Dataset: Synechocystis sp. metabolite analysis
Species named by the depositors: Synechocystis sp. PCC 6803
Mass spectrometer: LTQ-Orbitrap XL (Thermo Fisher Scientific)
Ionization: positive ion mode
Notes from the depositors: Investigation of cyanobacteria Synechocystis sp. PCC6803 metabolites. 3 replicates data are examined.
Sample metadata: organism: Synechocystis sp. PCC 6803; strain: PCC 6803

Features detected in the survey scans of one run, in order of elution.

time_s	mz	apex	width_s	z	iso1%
532	235.175	7.6e4	107	-	-
532	302.196	7.6e4	24	-	-
532	235.174	5.9e4	21	-	-
532	978.600	4.0e4	61	-	-
532	810.387	4.0e4	46	1	65
532	376.028	3.6e4	82	-	-
532	235.169	3.5e4	43	-	-
532	235.191	3.2e4	64	-	-
532	966.484	3.1e4	27	-	-
532	810.874	3.0e4	33	-	-
535	195.071	9.5e4	106	-	-
535	730.523	8.5e4	24	1	43
535	378.042	7.8e4	54	-	-
535	810.445	6.3e4	54	-	-
535	1123.633	4.1e4	40	-	-
535	1121.733	3.5e4	143	-	-
535	548.936	3.2e4	97	-	-
538	415.448	1.6e5	152	-	-
538	193.055	1.5e5	162	-	-
538	547.935	1.1e5	170	3	90
538	901.602	4.4e4	21	1	43
538	193.049	3.2e4	168	-	-
541	1416.788	6.8e4	21	1	21
541	616.407	3.0e4	172	-	-
544	269.088	1.5e5	18	1	12
544	232.118	7.1e4	30	-	-
544	1360.760	6.8e4	182	-	-
544	782.490	5.5e4	21	1	44
544	1200.801	3.5e4	30	1	79
547	1416.453	7.7e4	24	1	41
547	1416.119	7.1e4	22	1	70
547	1062.592	4.1e4	15	-	-
551	174.051	1.5e5	12	-	-
551	485.262	1.2e5	19	1	16
551	272.080	8.3e4	16	-	-
551	994.516	3.9e4	25	-	-
551	224.186	3.5e4	143	-	-
551	156.040	3.0e4	12	-	-
553	476.206	1.6e5	25	1	23
553	208.154	5.8e4	22	-	-
553	196.097	4.0e4	19	-	-
557	415.699	7.3e4	100	-	-
557	982.479	4.2e4	21	1	43
557	196.064	3.6e4	15	-	-
557	829.388	3.0e4	19	-	-
560	242.069	2.0e5	15	-	-
560	570.325	1.2e5	168	-	-
560	411.454	8.3e4	125	-	-
560	1240.698	6.6e4	18	1	63
560	469.354	3.3e4	118	-	-
560	264.051	3.0e4	15	-	-
563	285.083	8.3e4	15	-	-
563	615.404	7.8e4	441	-	-
563	375.115	5.9e4	12	-	-
563	378.047	4.1e4	31	-	-
566	294.264	8.0e4	295	-	-
566	462.190	6.1e4	30	-	-
566	654.225	4.9e4	24	1	36
566	910.537	3.1e4	21	1	48
566	856.437	3.1e4	24	-	-
566	360.213	3.0e4	15	-	-
569	968.500	1.1e5	21	1	49
569	235.175	8.1e4	122	-	-
569	235.187	5.8e4	78	-	-
569	810.885	4.1e4	103	2	67
569	427.680	4.0e4	24	-	-
569	1123.616	3.1e4	37	-	-
572	996.611	4.1e4	37	1	49
572	490.222	3.3e4	15	-	-
572	489.182	3.2e4	12	-	-
572	290.074	3.0e4	146	-	-
575	240.053	4.1e4	15	-	-
578	258.064	2.2e5	15	-	-
578	1212.667	7.0e4	21	1	82
578	1251.650	4.6e4	49	-	-
578	272.080	3.0e4	15	-	-
578	235.191	2.9e4	80	-	-
581	215.139	9.5e4	21	-	-
581	298.114	8.4e4	18	-	-
584	166.083	1.3e5	12	-	-
584	166.092	5.2e4	18	-	-
584	166.079	4.5e4	12	-	-
584	411.704	4.0e4	80	-	-
584	308.091	3.9e4	65	-	-
584	330.239	3.7e4	18	-	-
584	1123.621	3.4e4	50	-	-
584	205.093	3.2e4	12	-	-
584	378.023	3.1e4	21	-	-
584	190.107	3.0e4	18	-	-
587	874.444	6.0e4	116	-	-
587	534.936	5.8e4	34	1	36
587	259.104	3.5e4	12	-	-
587	1266.774	3.5e4	18	1	94
587	956.543	3.2e4	21	1	65
587	302.150	3.0e4	15	-	-
590	290.086	1.4e5	12	-	-
590	876.378	8.0e4	12	1	42
590	166.089	7.6e4	21	-	-
590	263.139	6.6e4	18	-	-
590	1250.647	6.1e4	55	-	-
590	364.114	5.5e4	15	-	-
590	541.949	4.5e4	37	-	-
590	943.963	3.8e4	12	2	76
590	166.080	3.2e4	15	-	-
593	420.180	1.8e5	21	1	19
593	1232.791	9.6e4	18	1	78
593	843.454	8.5e4	67	1	41
593	229.155	7.5e4	28	-	-
593	1253.531	6.7e4	146	1	75
593	868.490	5.6e4	18	1	44
593	1709.970	3.4e4	52	1	96
596	158.154	4.8e4	25	-	-
596	344.254	3.0e4	28	-	-
599	235.093	1.4e5	16	-	-
599	257.074	5.2e4	13	-	-
599	617.829	3.3e4	13	2	56
602	495.182	3.9e4	31	-	-
602	612.152	3.4e4	28	2	39
602	316.223	3.1e4	19	-	-
606	1486.066	9.7e4	19	3	144
606	1133.742	4.5e4	64	-	-
606	810.368	3.3e4	37	2	100
609	201.016	4.0e4	27	-	-
612	160.133	1.5e5	18	-	-
612	164.074	9.3e4	18	-	-
612	492.201	3.8e4	19	-	-
615	1284.652	8.5e4	36	1	71
615	1132.738	7.5e4	73	-	-
618	554.264	3.1e4	50	-	-
621	586.969	9.9e4	292	-	-
621	1272.690	8.6e4	25	1	65
621	810.443	6.4e4	23	2	93
621	245.077	6.2e4	14	-	-
621	818.914	4.5e4	26	-	-
621	822.910	4.3e4	40	-	-
621	579.270	4.2e4	295	-	-
621	309.986	4.2e4	19	-	-
621	1141.659	3.8e4	84	-	-
621	699.335	3.8e4	16	-	-
621	609.301	3.4e4	109	-	-
621	376.048	3.3e4	133	-	-
624	464.206	4.8e4	31	-	-
624	1123.720	4.1e4	192	1	58
624	609.257	3.6e4	131	-	-
625	268.132	1.7e5	15	-	-
625	810.378	6.4e4	100	2	100
625	883.378	4.3e4	13	-	-
627	203.139	1.3e5	21	-	-
627	633.168	9.6e4	12	-	-
627	1368.793	9.6e4	15	1	91
627	269.092	7.6e4	11	-	-
627	810.385	7.4e4	31	2	87
627	378.044	7.3e4	118	-	-
627	1080.217	7.0e4	18	3	169
627	497.166	6.5e4	24	-	-
627	352.056	5.7e4	15	-	-
627	1114.552	4.3e4	23	2	113
627	818.412	4.3e4	195	-	-
627	268.614	4.2e4	13	-	-
627	609.262	4.1e4	66	-	-
627	368.029	4.0e4	17	-	-
627	984.970	3.5e4	17	-	-
627	267.595	3.2e4	13	-	-
627	956.543	3.0e4	28	-	-
629	666.210	6.7e4	19	-	-
629	891.440	4.4e4	21	-	-
629	838.926	4.3e4	44	2	87
629	267.658	3.0e4	15	-	-
629	571.210	3.0e4	11	-	-
631	940.484	1.8e5	29	2	114
631	268.130	1.7e5	15	-	-
631	261.155	7.7e4	13	-	-
631	854.511	6.9e4	15	-	-
631	261.131	6.2e4	15	-	-
631	874.946	5.8e4	122	-	-
631	810.453	5.5e4	167	2	93
631	336.079	5.4e4	15	-	-
631	829.890	5.0e4	15	-	-
631	957.476	4.1e4	9	2	90
631	1087.680	3.2e4	41	-	-
631	267.848	3.0e4	13	-	-
631	1123.739	3.0e4	222	-	-
633	330.213	1.6e5	17	1	18
633	261.158	9.8e4	13	-	-
633	710.284	7.7e4	26	1	39
633	607.265	7.4e4	152	-	-
633	235.176	6.8e4	23	-	-
633	268.295	5.8e4	15	-	-
633	528.241	4.4e4	7	-	-
633	268.023	4.1e4	11	3	82
633	268.216	4.0e4	11	-	-
633	879.447	4.0e4	25	-	-
634	261.151	2.0e5	26	1	11
634	262.142	1.9e5	27	-	-
634	688.302	1.8e5	19	1	28
634	564.212	7.4e4	35	-	-
634	1266.642	7.2e4	46	1	70
634	1361.833	5.8e4	30	1	104
634	555.266	5.5e4	11	-	-
634	380.042	5.0e4	210	-	-
634	376.027	3.2e4	133	-	-
636	521.282	1.7e5	26	1	32
636	948.440	1.2e5	13	1	43
636	811.378	3.5e4	17	-	-
638	261.136	1.4e5	13	-	-
638	625.223	5.8e4	16	1	25
638	869.418	5.8e4	26	-	-
638	482.234	5.1e4	16	-	-
638	152.071	3.6e4	19	-	-
638	543.263	3.0e4	21	-	-
640	334.140	2.0e5	15	1	17
640	1139.652	1.3e5	277	1	69
640	810.441	5.5e4	115	1	58
640	186.076	3.7e4	18	-	-
640	506.242	3.5e4	29	-	-
642	570.827	7.6e4	26	-	-
642	235.186	7.3e4	115	1	18
642	261.165	4.5e4	27	-	-
642	244.079	4.1e4	18	-	-
644	1287.671	1.1e5	56	-	-
644	1710.974	3.8e4	19	-	-
644	1121.733	3.0e4	27	-	-
646	283.126	8.6e4	20	-	-
646	551.853	8.4e4	93	-	-
646	1030.432	8.0e4	20	1	51
646	1362.263	6.8e4	26	-	-
646	1253.530	4.3e4	12	1	87
646	223.108	3.1e4	17	-	-
649	311.171	7.9e4	19	-	-
649	618.263	7.5e4	22	1	24
649	1217.805	7.4e4	125	-	-
649	1133.742	6.1e4	23	1	45
649	1008.450	4.8e4	21	1	56
649	261.133	3.8e4	15	-	-
649	261.124	3.6e4	21	-	-
649	659.251	3.5e4	18	-	-
649	380.108	3.4e4	17	-	-
649	375.153	3.3e4	17	-	-
649	1491.732	3.2e4	20	-	-
652	272.124	6.9e4	17	-	-
652	535.604	4.2e4	20	-	-
654	242.139	1.3e5	32	1	13
654	235.187	5.7e4	15	-	-
654	153.060	5.1e4	7	-	-
654	342.024	4.8e4	15	-	-
654	262.068	4.1e4	12	-	-
654	214.074	3.0e4	13	-	-
654	1211.298	2.9e4	23	-	-
657	293.116	2.0e5	15	1	9
657	827.328	6.9e4	10	-	-
657	260.149	6.2e4	32	-	-
657	1288.674	4.0e4	58	1	31
659	1142.589	9.4e4	18	1	50
659	221.092	4.0e4	15	-	-
661	850.282	2.1e5	13	1	29
661	1133.374	1.7e5	10	1	54
661	1093.506	1.2e5	15	2	124
661	589.172	1.0e5	17	1	26
661	641.218	9.6e4	18	-	-
661	1361.762	9.0e4	289	-	-
661	281.113	8.8e4	18	-	-
661	1416.466	8.4e4	10	1	76
661	1384.788	7.7e4	15	1	69
661	152.052	4.8e4	10	-	-
661	810.873	4.1e4	43	-	-
661	262.119	4.0e4	15	-	-
661	962.951	3.5e4	21	2	95
661	1235.053	3.5e4	10	2	96
661	616.407	3.0e4	120	-	-
664	284.109	1.2e5	15	-	-
664	284.115	1.0e5	15	-	-
664	284.121	7.0e4	13	-	-
664	284.081	6.1e4	12	-	-
664	284.118	5.4e4	13	-	-
664	153.054	5.3e4	17	-	-
664	284.126	3.7e4	13	-	-
664	811.388	3.5e4	24	-	-
664	1310.062	3.2e4	20	-	-
664	571.328	3.1e4	88	-	-
664	150.054	3.1e4	10	-	-
667	1286.668	1.6e5	56	-	-
667	237.087	1.2e5	13	-	-
667	393.144	1.2e5	51	2	43
667	1309.727	4.3e4	23	-	-
667	215.139	4.2e4	18	-	-
667	386.051	3.9e4	8	-	-
669	1128.574	7.8e4	20	1	58
675	1218.306	1.0e5	114	-	-
675	180.033	8.2e4	27	-	-
675	1156.568	4.9e4	24	1	47
675	1226.318	3.4e4	45	-	-
678	688.302	1.3e5	21	1	27
678	852.733	1.2e5	31	2	95
678	421.095	8.8e4	40	-	-
678	416.139	7.1e4	42	1	22
678	852.482	6.5e4	31	-	-
678	1715.949	5.7e4	25	-	-
678	1062.340	5.4e4	13	1	64
678	157.134	4.0e4	25	-	-
678	942.527	3.9e4	24	1	32
678	1062.675	3.8e4	56	3	149
678	710.284	3.0e4	19	-	-
681	168.990	1.5e5	82	-	-
681	852.983	1.4e5	28	-	-
681	236.178	5.8e4	68	-	-
681	862.470	5.2e4	22	-	-
681	862.219	4.6e4	25	2	67
681	1143.633	4.0e4	22	3	167
681	1714.946	3.9e4	25	2	129
681	858.476	3.8e4	29	-	-
681	1149.289	3.6e4	19	-	-
681	1793.037	3.0e4	22	1	80
685	212.092	2.1e5	16	-	-
685	415.197	1.6e5	99	2	40
685	547.935	1.0e5	29	-	-
685	182.067	6.5e4	60	-	-
685	853.485	6.5e4	25	-	-
685	1219.309	4.4e4	134	-	-
685	1195.360	3.5e4	32	3	188
685	1149.625	3.3e4	22	-	-
688	812.920	8.1e4	292	-	-
688	172.144	6.7e4	16	-	-
688	235.175	6.1e4	36	-	-
688	182.985	5.3e4	58	-	-
688	316.198	4.4e4	19	-	-
688	1716.452	4.0e4	28	1	39
688	1008.450	3.5e4	26	-	-
688	376.048	3.2e4	115	-	-
691	519.179	1.8e5	22	1	25
691	213.123	1.1e5	16	-	-
691	214.057	9.3e4	66	-	-
691	1132.739	9.0e4	66	-	-
691	418.004	8.1e4	22	-	-
691	1218.807	8.0e4	117	-	-
691	344.091	6.1e4	19	-	-
691	221.092	5.4e4	16	-	-
691	1219.780	5.3e4	16	-	-
691	614.277	4.6e4	13	-	-
691	844.457	4.0e4	22	-	-
691	858.225	3.9e4	31	2	63
691	1030.431	3.8e4	19	1	55
691	216.049	3.8e4	37	-	-
691	1253.531	3.8e4	35	-	-
691	846.937	3.7e4	33	-	-
691	1709.970	3.1e4	35	-	-
691	1058.510	3.0e4	19	2	133
691	469.354	3.0e4	75	-	-
691	810.364	3.0e4	72	-	-
691	249.102	3.0e4	19	-	-
691	376.051	2.9e4	73	-	-
694	1100.542	1.1e5	19	1	55
694	886.501	5.2e4	26	1	40
694	194.117	5.1e4	55	-	-
694	1226.820	3.8e4	72	1	36
694	1134.745	3.1e4	54	-	-
694	732.328	2.9e4	56	-	-
697	1142.553	7.1e4	21	1	41
697	386.129	5.4e4	76	-	-
697	392.148	4.2e4	18	-	-
697	411.704	4.1e4	58	-	-
697	420.020	3.9e4	22	-	-
697	856.490	3.7e4	21	-	-
701	235.175	5.9e4	60	-	-
701	378.043	5.3e4	122	-	-
704	338.057	1.8e5	20	1	12
704	198.062	8.0e4	95	-	-
704	235.170	3.8e4	43	-	-
704	349.106	3.2e4	15	-	-
707	1086.527	1.3e5	20	1	48
707	182.077	7.8e4	11	-	-
707	587.303	6.5e4	14	-	-
707	949.462	6.0e4	17	2	124
707	557.195	5.8e4	11	-	-
707	336.042	4.9e4	20	-	-
707	845.933	4.6e4	30	-	-
707	541.948	3.8e4	87	-	-
707	580.187	3.5e4	17	-	-
707	182.089	3.3e4	14	-	-
707	332.181	3.1e4	14	-	-
709	247.124	2.2e5	14	-	-
709	248.126	1.7e5	14	-	-
709	525.222	1.3e5	17	-	-
709	1719.951	1.3e5	30	2	215
709	247.121	1.1e5	20	-	-
709	586.635	1.0e5	124	-	-
709	187.108	7.7e4	20	-	-
709	247.117	7.5e4	14	-	-
709	490.266	6.7e4	17	-	-
709	280.098	6.6e4	17	-	-
709	301.083	6.3e4	17	-	-
709	215.031	5.9e4	51	-	-
709	252.217	5.8e4	286	-	-
709	810.948	5.6e4	100	-	-
709	550.176	5.4e4	17	-	-
709	1282.770	4.3e4	14	1	77
709	391.161	4.2e4	14	-	-
709	584.179	3.9e4	11	-	-
709	247.138	3.9e4	16	-	-
709	645.235	3.6e4	14	-	-
709	519.131	3.4e4	11	-	-
